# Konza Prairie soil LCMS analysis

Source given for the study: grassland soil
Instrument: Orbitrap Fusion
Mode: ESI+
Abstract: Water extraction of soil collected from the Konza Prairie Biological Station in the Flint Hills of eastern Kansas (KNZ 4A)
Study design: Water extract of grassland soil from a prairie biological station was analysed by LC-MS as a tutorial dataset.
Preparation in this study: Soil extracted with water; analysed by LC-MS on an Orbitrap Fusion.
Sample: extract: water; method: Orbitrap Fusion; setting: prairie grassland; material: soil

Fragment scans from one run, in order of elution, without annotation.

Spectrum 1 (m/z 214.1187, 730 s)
mass/charge	abundance
68.8947	3.20
69.9894	7.71
80.9965	3.93
81.9908	13.46
82.9591	48.41
84.0261	1.57
85.0181	2.13
86.9801	1.85
92.9435	16.64
96.1209	2.40
96.9640	6.19
99.9676	8.39
109.0297	2.70
110.9797	100.00
115.9579	4.15
118.0922	41.72
122.1225	3.53
126.9975	1.40
137.0308	60.25
139.8512	1.59
149.9478	1.57
151.9745	76.27
154.8756	1.54
156.0468	10.59
168.2110	1.58
170.0882	34.16
182.0768	4.44
196.0487	1.47

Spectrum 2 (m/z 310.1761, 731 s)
mass/charge	abundance
83.9320	1.15
97.9417	14.60
107.0984	1.98
116.0194	14.48
125.9080	15.00
147.9328	1.17
149.0396	2.60
158.8816	3.76
167.1351	1.26
186.9769	2.61
194.9282	1.76
195.8794	1.16
204.9914	1.09
213.0894	100.00
217.0514	1.15
219.8200	1.49
226.0419	3.31
236.2307	1.08
239.0408	1.11
255.9291	1.13
292.0567	1.95

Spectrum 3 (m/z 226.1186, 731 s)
mass/charge	abundance
67.9848	7.33
80.8994	3.99
82.9687	100.00
90.9708	2.73
96.0322	4.88
103.1328	3.81
114.0843	3.15
119.1596	5.08
122.9673	4.49
124.0297	3.29
129.1160	8.20
136.9368	3.68
138.9674	3.66
144.9004	4.16
147.1804	2.67
147.8290	3.33
151.1459	5.58
152.0433	12.61
153.9502	7.78
159.0558	8.37
163.0635	2.65
164.1267	2.67
168.1639	5.53
180.0491	12.19
180.9571	2.77
190.0838	2.72
194.0480	11.12
208.1686	8.21

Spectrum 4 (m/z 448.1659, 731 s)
mass/charge	abundance
60.9049	8.57
74.9512	22.02
84.8824	52.34
91.0628	55.22
92.8852	43.60
96.9459	44.95
102.9089	10.38
117.0347	10.75
127.0109	58.84
141.0910	10.22
144.1612	10.99
144.9466	100.00
161.1050	5.79
162.8363	60.84
198.8649	7.26
204.9329	52.34
229.0862	10.23
257.0816	5.92
262.1197	5.46
284.0388	5.84
285.2864	6.88
300.1253	6.32
321.2428	10.47
344.9026	26.98
348.8357	7.40
359.2248	6.63
371.9856	8.07
375.0089	6.87

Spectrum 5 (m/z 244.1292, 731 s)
mass/charge	abundance
58.0607	1.09
68.9937	1.36
69.9374	28.49
82.9296	63.28
83.9415	60.94
92.8821	3.18
96.8983	1.40
100.0471	1.45
100.9706	8.47
109.0940	2.01
111.0255	2.86
116.0007	100.00
121.0362	2.02
125.9897	2.18
128.9177	13.93
167.0393	2.89
173.1067	1.53
180.1415	5.83
181.0573	14.00
182.1071	2.40
185.0680	5.80
198.1742	1.52
208.1929	2.16
209.0254	11.52
226.0847	73.24
227.2418	15.99

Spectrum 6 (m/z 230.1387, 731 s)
mass/charge	abundance
60.0000	1.15
69.8859	9.77
70.9587	2.86
81.9332	24.52
86.0771	14.06
87.0833	10.02
100.0986	1.85
110.0545	1.25
114.0130	3.80
115.9590	15.88
116.9905	18.41
124.1196	3.87
124.9991	1.13
127.9641	100.00
136.9849	1.28
138.0875	2.11
148.9990	2.26
156.0025	1.04
165.9829	5.47
171.1258	1.26
177.0361	1.01
183.9267	3.05
184.9847	1.30
202.1022	1.18
212.0871	6.21

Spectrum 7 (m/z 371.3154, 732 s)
mass/charge	abundance
71.0197	23.11
82.9115	6.26
91.0350	51.86
101.0302	52.83
110.9515	98.88
128.9640	100.00
146.9186	51.27
147.9730	5.88
158.8447	4.71
186.0986	8.27
191.0964	14.73
198.2349	6.52
198.9522	4.41
208.7832	4.51
237.1725	6.52
238.1755	13.46
239.0493	8.03
243.8432	7.50
244.9840	9.00
247.1190	10.71
256.8343	7.23
266.9970	8.29
269.0306	5.00
284.9046	71.88
296.0369	4.59
308.1862	9.38
324.9327	5.45
339.3162	8.32

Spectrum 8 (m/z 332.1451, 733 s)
mass/charge	abundance
69.9248	100.00
83.9747	4.98
87.9334	5.48
115.9827	4.14
120.1080	4.49
124.9744	10.55
129.9946	5.35
149.0198	5.15
166.9918	14.23
181.0981	17.38
185.0107	54.00
195.1333	7.48
196.0475	4.73
198.9911	8.25
203.0318	5.59
209.0781	11.63
213.0210	9.92
215.1700	6.34
217.0067	57.32
226.9506	8.15
231.0328	5.69
254.1750	4.75
255.0350	23.86
271.9135	5.76
279.1169	9.86
297.0550	19.19
299.9767	4.52
314.0783	3.96

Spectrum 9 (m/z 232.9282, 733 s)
mass/charge	abundance
73.9420	78.52
86.0770	95.55
86.9803	28.78
87.9734	17.90
98.0855	22.82
101.9195	20.62
103.0411	19.04
125.1298	24.52
126.8308	18.74
128.1607	18.14
128.9731	23.05
140.9615	18.46
143.0262	37.48
145.1080	19.51
153.0641	38.38
154.9474	36.89
158.9155	83.35
163.0858	18.46
171.1456	26.99
173.0112	61.83
173.8969	40.77
175.0581	17.19
176.1938	21.10
176.8805	100.00
179.1115	16.96
186.8114	94.80
204.8370	48.57
214.9177	30.96

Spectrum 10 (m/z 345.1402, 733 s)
mass/charge	abundance
70.0083	78.32
87.0408	6.35
88.0396	6.41
116.0290	7.74
125.0594	7.82
133.0521	6.48
153.9600	6.98
166.9503	16.74
167.8883	13.66
170.9912	12.06
172.0153	7.94
174.9302	5.10
184.9933	74.41
189.9626	11.65
194.9945	15.77
195.9788	13.85
199.9988	5.39
213.1420	43.99
219.1692	5.08
222.9477	10.15
229.9614	55.37
268.0468	31.74
285.0127	65.67
292.9470	6.45
303.1037	100.00
310.0417	7.92
313.0115	5.96
328.0212	16.21

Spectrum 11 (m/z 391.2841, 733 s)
mass/charge	abundance
70.9196	5.57
127.9717	43.60
129.1235	2.25
130.0132	4.47
145.1109	2.72
148.8840	100.00
167.0000	3.08
173.0141	27.27
174.0375	5.30
180.9989	1.44
182.9028	1.38
184.0391	6.68
191.0115	43.43
193.0496	3.76
198.9945	3.42
199.8865	2.12
200.9975	5.14
211.1266	4.15
227.1798	1.47
239.0377	3.92
257.1338	9.81
258.0034	1.25
283.1450	1.39
286.0150	1.48
294.1837	1.35
302.0775	5.03
320.1408	5.51
330.0643	2.84

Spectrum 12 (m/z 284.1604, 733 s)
mass/charge	abundance
56.9722	2.19
69.9564	100.00
80.9038	1.78
95.0163	3.16
104.9632	1.73
110.0166	1.40
115.9836	9.74
126.1450	2.69
130.0603	1.45
130.9232	2.40
137.1251	3.24
140.9580	67.63
144.9679	2.69
148.9819	2.46
169.0435	4.32
171.0624	1.36
184.0977	1.57
195.0344	1.83
196.2305	1.36
198.1004	1.35
202.0350	2.26
205.0400	1.54
207.0455	2.95
213.0411	61.04
221.2022	1.47
230.9552	1.74
248.2225	1.54
248.9613	2.22

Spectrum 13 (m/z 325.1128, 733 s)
mass/charge	abundance
68.9175	16.04
97.0452	14.83
102.9086	10.14
126.9481	17.10
129.0571	8.57
135.9236	14.76
144.9949	9.99
148.8555	10.55
152.9044	9.27
158.8100	100.00
160.0206	11.19
162.0643	13.29
171.1211	9.71
173.1532	10.39
178.9884	8.70
190.0972	10.06
190.9126	96.63
197.9110	13.65
204.8175	39.38
216.8474	23.88
228.9487	12.74
232.2085	8.65
232.9583	14.20
243.0795	12.29
256.0265	16.86
261.0302	15.23
293.0082	9.17
308.1280	11.05

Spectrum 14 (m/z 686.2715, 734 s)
mass/charge	abundance
68.9495	25.59
82.9908	4.51
84.8993	28.03
96.9173	3.59
99.0014	8.95
110.9729	11.83
126.9793	17.24
128.9492	41.65
145.0683	16.83
146.9272	71.83
162.9811	40.38
164.9420	55.81
183.0485	100.00
197.1938	1.76
227.0228	4.77
285.8104	1.80
319.1057	2.54
339.3235	2.06
356.0486	1.71
365.0651	2.19

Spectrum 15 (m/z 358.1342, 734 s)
mass/charge	abundance
73.0875	26.95
84.8823	87.30
86.9671	18.77
96.8859	73.34
98.9079	21.61
108.9251	24.07
114.9982	61.77
126.9493	100.00
128.9772	22.24
132.8990	89.60
144.9280	63.13
161.0538	27.03
169.0525	14.77
174.9387	15.66
193.0323	20.63
195.9253	15.69
214.8518	16.47
224.2235	18.49
229.0376	23.43
237.0194	23.73
244.9363	14.33
246.9956	24.91
252.0232	16.82
268.1085	37.72
289.2704	15.99
296.1171	41.55
304.9124	51.32
326.2831	15.72

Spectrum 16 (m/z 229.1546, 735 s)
mass/charge	abundance
85.9684	61.96
115.9792	100.00
184.0379	1.26
212.0327	1.37

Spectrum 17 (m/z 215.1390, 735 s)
mass/charge	abundance
54.9479	5.95
56.9151	1.20
59.9253	1.61
69.9386	24.87
71.9119	62.55
83.0285	1.58
111.0458	1.52
112.0150	2.45
115.8793	100.00
138.0028	2.18
153.0621	2.50
171.0919	1.02

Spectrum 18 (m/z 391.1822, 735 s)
mass/charge	abundance
70.9794	7.90
127.9587	51.22
128.9895	3.68
130.1472	1.78
144.9083	3.34
148.8878	100.00
172.9937	32.47
174.0682	6.24
184.0634	8.61
190.9612	54.20
193.0861	2.20
199.0869	4.74
200.0112	2.79
201.0077	7.16
211.0527	3.27
239.1010	6.35
244.0780	1.83
257.0433	9.44
262.2025	2.41
284.1977	5.03
285.0397	1.62
302.0933	5.12
310.1456	1.63
320.2030	10.53
328.2639	1.32
356.2574	4.28
373.3588	1.51
374.1282	2.12

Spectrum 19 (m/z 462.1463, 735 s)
mass/charge	abundance
72.9139	8.86
85.0413	2.49
90.9640	16.21
126.9764	3.03
145.0576	1.42
149.0456	18.48
158.9226	5.05
176.9715	1.59
223.1420	6.32
224.9494	9.20
226.7673	1.86
238.8058	1.53
321.9540	1.15
324.9459	7.45
340.9395	38.79
342.0303	7.45
342.9612	3.60
358.9420	100.00
364.1949	1.49
373.1597	1.07
429.1201	2.10

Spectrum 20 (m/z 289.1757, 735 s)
mass/charge	abundance
59.8998	15.82
83.9921	7.98
99.9492	1.66
128.0439	100.00
143.0444	10.32
169.9877	7.44
187.0871	1.04

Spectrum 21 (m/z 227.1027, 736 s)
mass/charge	abundance
66.9264	3.39
68.9107	3.56
69.9051	40.48
79.9333	3.04
80.9973	5.40
83.9730	100.00
93.1060	5.39
94.9790	3.59
99.9280	2.15
102.9490	2.93
108.9664	8.67
116.1012	90.09
120.9889	7.33
123.1465	5.14
123.9945	2.85
128.1559	3.82
130.8766	2.07
141.0794	2.54
146.8620	2.03
148.9395	2.31
149.8755	1.83
153.1177	4.12
158.9441	4.79
167.0586	1.95
177.0690	5.43
181.1080	8.94
195.1719	5.36
208.8545	2.75

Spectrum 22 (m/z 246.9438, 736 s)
mass/charge	abundance
72.0255	10.08
84.0718	15.26
85.9901	33.23
87.9626	12.26
100.0482	10.72
102.9815	16.53
118.0931	16.53
126.0085	8.46
126.9995	10.93
128.0464	10.50
128.9748	9.62
129.9090	11.54
141.0138	24.17
142.9923	13.60
145.9830	60.60
155.9916	11.11
158.8989	100.00
169.1063	8.21
172.1782	17.09
173.0306	7.87
182.9658	12.66
184.1202	8.37
186.8460	17.42
188.0912	24.93
194.7910	15.47
200.9794	26.56
204.8034	44.90
232.9609	15.23

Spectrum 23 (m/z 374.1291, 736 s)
mass/charge	abundance
71.0733	3.32
84.9937	41.31
87.1019	3.85
90.8649	3.23
96.9399	15.55
98.9502	9.40
101.1095	4.56
102.9136	5.62
108.9892	4.31
113.0291	4.04
115.1077	2.43
126.9054	38.92
129.0788	3.98
140.9096	100.00
144.8130	43.73
146.9887	7.25
158.9965	20.01
174.9976	4.24
177.0175	4.83
199.0514	2.76
214.0624	2.86
268.3158	2.80
283.9868	6.18
285.7848	4.70
296.1320	2.83
317.0600	2.80
330.1352	2.45
356.0401	2.47

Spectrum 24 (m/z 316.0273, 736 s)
mass/charge	abundance
57.0053	9.25
68.9856	12.00
69.9308	100.00
85.0289	4.18
89.9785	17.75
103.1062	13.00
111.0229	3.80
112.9389	7.98
147.9114	3.97
148.9795	24.99
181.0413	84.67
185.0461	5.81
187.0383	38.82
208.9382	59.47
211.8963	4.63
217.8339	5.84
219.9154	3.76
228.2235	4.87
234.0137	7.31
236.9683	12.14
239.8222	7.06
270.0356	13.65
280.9891	5.07
282.9842	4.56
284.0360	6.14
298.3421	6.10
299.1278	7.12
301.8274	7.06

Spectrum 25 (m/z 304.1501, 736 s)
mass/charge	abundance
57.0219	4.25
68.9981	46.80
69.9008	81.84
70.8901	5.79
71.9537	10.61
73.9751	14.95
82.9370	4.19
85.9647	32.89
86.9340	12.57
111.0732	98.54
115.0718	14.27
115.9939	13.90
125.1527	4.81
126.0881	6.87
127.0265	11.29
127.9344	4.58
133.0890	9.77
152.9374	8.27
154.9431	8.40
157.0865	12.81
163.0322	4.25
170.9869	20.09
172.0218	5.46
183.9709	4.18
202.9790	100.00
212.1428	7.41
214.2220	7.27
289.2891	4.08

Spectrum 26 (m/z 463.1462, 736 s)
mass/charge	abundance
72.9096	8.58
91.9059	2.85
148.9938	17.68
150.0239	2.61
166.8490	3.17
223.2787	1.67
223.9152	1.69
224.9774	6.88
269.1110	1.55
295.8607	1.65
308.9534	1.74
315.1786	2.55
325.1049	3.72
325.9394	2.65
332.0613	2.36
340.9297	9.64
341.9601	39.62
342.7341	4.84
344.0660	1.67
346.3301	1.54
355.0337	3.21
358.8693	20.69
359.8827	100.00
360.7603	2.10
362.1401	2.52
374.4039	1.96
382.6991	2.89
429.9126	7.40

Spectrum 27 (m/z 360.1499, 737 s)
mass/charge	abundance
69.0118	5.67
70.9672	1.17
72.9407	11.28
80.9206	1.33
84.9743	100.00
90.9077	62.79
96.9524	37.84
99.0084	3.21
102.9899	2.19
105.0258	2.36
108.9037	9.59
114.9988	5.60
116.9661	1.85
126.9302	54.10
144.9340	74.85
162.2054	3.04
162.9050	22.47
267.9776	1.04
282.0345	3.14
283.9118	1.33
300.1758	1.22

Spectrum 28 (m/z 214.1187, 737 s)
mass/charge	abundance
59.9254	39.31
69.9061	9.31
81.0248	5.44
82.1085	17.29
82.9593	47.53
84.9114	4.26
92.9881	12.24
95.0003	3.22
96.0517	3.92
99.0702	2.66
100.0014	6.95
102.0660	9.51
109.0420	4.43
110.9551	100.00
111.8965	3.88
112.9922	9.29
116.0168	6.91
118.0835	36.60
121.9859	4.31
127.0174	4.36
137.0696	47.56
152.0232	66.89
154.9458	12.37
156.0794	8.26
167.9860	7.28
170.0480	24.74
172.0298	2.85
196.0297	3.70

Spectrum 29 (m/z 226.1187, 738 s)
mass/charge	abundance
67.9358	3.70
69.9315	7.86
70.8790	5.74
82.9275	100.00
95.0399	3.71
95.9771	7.67
110.0190	16.57
110.9735	3.52
113.9677	13.03
115.9232	15.34
121.0164	8.47
122.9926	50.85
123.9580	4.51
128.9903	21.17
139.0393	6.12
139.9807	3.68
149.0529	3.61
151.9243	10.66
155.9527	3.34
162.0577	3.96
166.0207	8.00
166.9892	7.60
167.9515	8.18
180.1330	30.76
191.1243	4.45
192.1084	4.33
194.0160	21.14
208.0301	7.25

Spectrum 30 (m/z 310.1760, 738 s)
mass/charge	abundance
69.9381	42.72
98.0260	14.43
116.1081	13.22
118.9180	1.50
126.0253	13.81
137.9030	1.01
149.1068	3.04
167.1410	2.84
195.1130	5.77
198.8170	1.01
213.1126	100.00
219.8629	3.36
222.1846	1.14
236.2013	1.04
275.1534	1.49
292.2323	2.79
293.1543	3.39

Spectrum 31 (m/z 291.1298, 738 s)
mass/charge	abundance
60.0197	7.37
69.9460	87.79
71.9027	5.00
83.9872	4.12
84.9632	3.51
87.9144	31.91
98.0090	3.53
112.0958	9.78
112.9773	8.16
114.9434	27.98
115.9296	100.00
128.0085	6.02
129.1720	6.40
130.0475	12.12
130.9560	14.16
133.0363	11.85
134.0160	20.50
142.0462	3.88
143.0372	3.61
157.9169	46.12
159.0029	43.85
175.9116	41.67
186.9982	6.78
210.0229	5.54
228.0738	17.00
232.1158	3.73
246.0840	31.35
273.1035	4.90

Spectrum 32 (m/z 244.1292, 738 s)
mass/charge	abundance
69.9912	28.25
82.9152	64.70
83.9164	69.92
86.9633	1.24
97.0183	1.56
100.0634	1.84
100.9773	5.47
107.0178	1.70
109.1125	1.43
111.0181	1.61
113.0380	1.61
116.1409	100.00
127.9006	1.60
129.0641	14.20
130.0338	1.33
140.9850	1.96
157.9655	1.18
163.2003	3.09
167.1196	2.55
180.1477	4.86
180.9725	14.98
181.9569	2.38
185.0242	1.91
198.0973	1.99
208.0309	3.09
209.0468	7.97
226.0754	79.93
227.0373	17.52

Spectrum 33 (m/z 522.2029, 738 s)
mass/charge	abundance
71.9857	3.94
80.8948	3.71
84.9261	76.71
90.9817	18.62
98.9165	8.18
108.9350	11.82
126.9404	72.27
137.9643	32.45
144.9820	81.79
146.9841	6.35
162.8698	100.00
167.9580	29.59
181.0157	11.54
186.0011	18.09
197.0197	3.70
203.9849	40.33
243.9265	8.56
300.2773	4.39
300.9078	4.36
314.3923	3.17
324.9969	3.40
338.1956	5.03
342.6679	3.26
370.0854	4.62
401.2844	17.18
402.0437	5.15
413.8393	6.32
418.9038	20.86

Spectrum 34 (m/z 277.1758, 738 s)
mass/charge	abundance
57.9888	8.39
60.0091	15.97
83.9970	9.74
86.0202	9.44
87.9698	4.56
97.9232	4.95
104.0912	6.88
111.9227	6.30
116.0115	54.59
118.0952	6.74
130.0010	22.79
133.9798	11.31
143.1075	4.46
143.9923	28.39
148.0356	28.76
158.8240	5.85
162.0965	13.78
172.1068	100.00
173.0424	7.98
188.0203	4.32
189.9861	17.43
191.0561	5.16
200.1797	13.71
215.0969	28.98
233.0780	5.05
235.0725	21.79
258.9994	42.87
277.1748	84.23

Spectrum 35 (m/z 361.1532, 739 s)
mass/charge	abundance
85.0137	44.38
86.0345	20.43
90.9908	30.37
92.0049	17.57
96.9250	29.49
97.9406	14.77
127.0804	15.04
127.9524	23.28
145.0030	31.54
145.9744	21.62
195.9507	14.09
212.9775	43.14
213.9900	100.00
214.9073	38.11
227.0977	78.22
231.0387	45.70
231.9868	20.67
232.8620	14.15
243.0463	21.90
258.9117	41.53
267.0154	33.42
270.9489	88.77
284.9893	20.40
289.0016	34.84
311.0780	38.38
314.9915	26.10
329.1274	17.70
342.9778	16.49

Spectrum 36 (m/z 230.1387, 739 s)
mass/charge	abundance
67.9591	4.07
69.9238	19.89
70.9720	14.29
81.9794	29.00
83.9463	3.33
84.8764	7.05
86.0652	32.01
87.0591	20.65
94.9531	2.93
97.0977	2.78
98.9548	3.98
114.0153	21.50
115.9203	66.50
116.9212	47.49
121.0913	3.38
124.0244	4.21
125.1076	3.89
127.9658	100.00
135.0984	5.22
139.0491	6.16
149.1306	3.25
155.0507	3.70
165.9732	4.82
171.7948	3.62
184.1442	6.97
185.1540	5.53
212.1433	13.96
213.0292	4.18

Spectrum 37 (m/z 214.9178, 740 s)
mass/charge	abundance
69.9195	23.22
71.9931	65.38
115.9460	100.00

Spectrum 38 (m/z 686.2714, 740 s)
mass/charge	abundance
85.0903	13.10
91.0551	11.88
98.9051	18.52
106.9974	6.52
127.0408	20.17
129.0127	46.29
144.9374	40.19
147.0048	93.99
162.9770	80.62
164.9260	93.16
182.9980	100.00
280.9801	18.55
293.1664	3.88
318.8740	5.46
345.0056	6.59
357.3302	3.62
475.3306	6.57

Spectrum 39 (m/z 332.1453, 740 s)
mass/charge	abundance
74.0697	6.73
87.9680	12.59
101.9680	11.01
105.9718	7.02
120.0506	7.10
125.0366	18.92
149.0144	10.68
156.9730	6.19
167.0270	22.03
181.0757	30.10
184.9910	81.49
195.9632	12.56
199.1685	14.34
200.2299	5.42
203.1320	7.01
209.0367	20.32
213.0448	5.35
216.9897	100.00
225.1703	10.16
227.0918	8.21
245.0762	12.32
250.9440	5.38
255.0334	14.44
271.9000	5.83
279.0893	8.20
286.0441	6.68
297.0552	12.06
314.1183	8.69

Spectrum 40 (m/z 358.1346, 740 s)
mass/charge	abundance
72.8978	18.26
80.9249	29.08
84.9998	100.00
86.9012	12.27
96.9340	56.98
109.1238	33.15
112.9622	17.63
115.0699	69.92
125.0764	19.47
127.0399	85.06
132.9974	70.61
145.0426	65.14
161.1467	44.04
172.8550	21.89
184.0987	14.17
191.0905	14.44
198.8822	12.89
204.7834	12.38
217.0784	13.44
229.0652	15.88
241.9594	32.32
243.9866	14.32
252.3182	25.95
267.8823	36.96
282.3233	28.96
286.0278	37.50
305.0903	24.98
340.1792	16.58

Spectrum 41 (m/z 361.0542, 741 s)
mass/charge	abundance
85.0393	20.90
90.9925	16.26
127.9777	8.28
145.0778	11.77
171.0050	10.27
195.9208	17.60
213.1201	34.57
214.0132	100.00
214.9654	29.71
225.0188	10.64
226.9865	39.45
228.0347	8.52
230.8785	29.32
231.9430	40.50
238.9802	10.74
241.1013	8.65
243.0119	13.82
253.0233	16.70
259.0268	11.20
267.0791	29.27
268.9746	11.83
270.9414	46.22
284.9266	18.70
289.0108	16.78
303.0826	13.56
310.9116	61.13
315.0970	14.04
329.0471	22.36

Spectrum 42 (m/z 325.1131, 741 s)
mass/charge	abundance
72.9797	6.80
78.9932	8.22
84.9935	34.89
95.0570	10.83
119.9086	6.94
127.1133	39.23
158.8058	100.00
162.9969	14.75
176.9203	41.43
190.9049	33.76
194.9640	9.95
199.0260	18.32
204.7582	17.71
214.8688	6.86
217.0761	14.61
237.8505	7.59
243.9561	15.69
249.0442	16.94
253.1828	7.73
255.0063	7.34
260.7346	24.98
265.0066	11.47
266.7996	6.93
272.0046	7.32
278.8029	7.84
293.2639	26.20
307.0503	8.44
319.9660	7.85

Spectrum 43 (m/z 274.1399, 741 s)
mass/charge	abundance
74.0563	11.99
82.9698	1.33
84.0804	8.13
87.9860	1.75
98.0099	1.24
98.8904	1.93
100.0449	4.26
103.9531	1.40
109.0367	1.58
116.0318	1.85
127.0292	1.19
129.0326	6.75
130.1095	1.42
138.9724	1.14
152.9537	8.34
153.9774	1.46
154.9686	1.63
167.0808	1.12
170.1128	1.14
171.0798	13.54
172.9601	100.00
196.0113	1.59
199.1581	2.23
210.1582	3.07
212.0482	2.88
213.9525	2.85
242.2571	1.24
256.1232	2.70

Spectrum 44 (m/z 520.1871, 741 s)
mass/charge	abundance
68.9308	10.89
84.8657	64.21
90.9172	18.54
96.9419	17.38
109.0340	26.95
115.0058	8.37
124.8694	5.88
126.9864	79.00
133.0092	17.93
142.8969	6.41
145.0110	73.14
160.9495	36.43
162.8250	3.66
173.0077	20.08
179.0129	7.14
213.0322	8.27
231.0420	5.43
240.9483	6.31
257.1645	6.03
269.0736	6.65
287.1273	21.50
300.0267	5.26
305.0473	100.00
344.1751	9.64
358.1545	6.57
367.9555	5.97
370.2176	5.07
484.8649	6.48

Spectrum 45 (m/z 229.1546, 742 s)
mass/charge	abundance
69.9107	25.95
85.9704	66.89
115.9569	100.00
212.0576	1.11

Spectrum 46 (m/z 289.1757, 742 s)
mass/charge	abundance
56.9499	1.01
59.9698	15.15
70.0725	1.24
84.0040	10.35
95.0154	1.09
100.1050	1.18
110.9152	1.32
127.9288	100.00
142.9887	15.89
158.0175	2.34
170.0398	8.37
187.1979	1.53

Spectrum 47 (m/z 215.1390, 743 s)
mass/charge	abundance
54.9438	8.23
69.9483	31.76
71.0346	1.77
71.9524	68.51
82.9673	1.19
115.9690	100.00
153.0581	1.14
169.0486	1.46

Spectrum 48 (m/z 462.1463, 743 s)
mass/charge	abundance
72.8777	12.37
90.9592	13.56
106.8928	1.24
149.0176	20.21
158.9043	2.53
166.9013	9.17
210.9803	1.00
221.0668	1.06
223.0318	5.22
225.0861	11.04
227.1183	1.26
273.9614	1.30
281.1193	1.78
284.9495	1.84
299.0011	1.01
324.9756	7.19
339.8884	1.24
340.9805	57.32
342.8001	2.36
358.9076	100.00
360.7101	1.52
361.9586	1.36
363.7254	1.65
367.1021	1.18
371.2337	1.11
372.2630	1.44
373.2303	1.53
428.9651	3.27

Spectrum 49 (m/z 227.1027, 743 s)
mass/charge	abundance
66.9420	3.81
67.9026	5.78
70.0015	30.52
80.8926	6.21
83.9679	100.00
84.9107	11.63
94.9595	4.86
95.8935	5.61
96.9762	6.70
99.0980	5.74
107.0745	7.46
109.9454	3.82
116.1076	54.30
120.9083	5.10
122.9759	5.15
123.9665	5.04
129.1205	5.14
131.1625	3.61
135.0828	6.43
154.1412	3.88
157.0916	3.29
166.9580	6.01
180.8876	19.04
182.9926	4.09
195.0169	15.19
198.0134	2.96
199.1219	5.38
208.9495	2.90

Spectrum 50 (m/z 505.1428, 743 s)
mass/charge	abundance
97.9801	3.27
125.9742	12.45
138.0640	100.00
143.9482	22.08
144.8528	1.12
167.9442	46.48
186.0139	42.11
204.0378	60.30
330.0508	1.13
400.9136	2.62

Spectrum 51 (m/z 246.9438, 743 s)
mass/charge	abundance
70.0417	10.42
71.9723	11.78
73.9161	10.49
84.0889	8.26
86.0230	49.00
86.9739	10.37
102.9559	15.21
111.0955	8.45
131.0001	10.46
131.9799	20.62
133.0696	12.83
140.9968	36.45
143.1064	20.98
155.9214	10.20
158.8171	100.00
168.9762	10.94
174.9850	16.06
176.8616	66.36
183.0622	10.41
186.9557	47.24
188.9676	9.42
195.0144	14.81
201.0237	36.50
203.0216	10.88
204.7717	37.16
215.0201	10.51
229.0913	9.82
232.9623	13.90
